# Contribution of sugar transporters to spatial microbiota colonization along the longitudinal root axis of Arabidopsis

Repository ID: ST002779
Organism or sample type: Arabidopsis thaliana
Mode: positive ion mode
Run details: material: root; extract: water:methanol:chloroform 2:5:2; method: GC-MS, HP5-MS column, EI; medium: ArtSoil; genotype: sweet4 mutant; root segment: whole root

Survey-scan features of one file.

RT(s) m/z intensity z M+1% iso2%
811 117.0 1.1e4 - - -
811 394.2 1.0e4 1 42 21
811 319.1 9.3e3 1 34 20
811 189.0 8.0e3 - - -
811 335.1 4.2e3 1 26 7
811 305.1 4.1e3 - - -
811 393.2 3.8e3 - - -
811 277.1 3.1e3 - - -
811 322.1 2.4e3 1 29 24
811 331.0 1.7e3 - - -
811 379.1 1.6e3 1 35 19
811 191.0 6.7e3 1 22 -
811 328.0 2.2e3 - - -
811 266.0 2.1e3 - - -
812 315.1 7.9e3 1 34 -
812 211.0 5.0e3 - - -
812 387.1 3.3e3 1 28 -
812 341.1 2.9e3 1 32 -
812 256.0 2.8e3 - - -
812 241.0 1.9e3 - - -
812 285.0 1.5e3 - - -
812 445.2 5.4e3 1 33 25
812 370.1 5.3e3 1 32 19
812 373.1 1.9e3 1 38 -
812 314.0 1.8e3 - - -
812 224.9 1.6e3 - - -
813 392.1 4.1e3 - - -
813 102.0 4.5e3 - - -
813 276.1 2.6e3 - - -
813 142.0 1.3e4 - - -
813 132.0 1.3e4 - - -
813 188.1 1.2e4 - - -
813 72.1 1.1e4 - - -
813 101.0 9.2e3 - - -
813 146.1 8.0e3 - - -
813 84.0 7.5e3 - - -
813 302.1 7.3e3 - - -
813 173.1 7.3e3 - - -
813 172.0 6.0e3 - - -
813 112.0 5.5e3 - - -
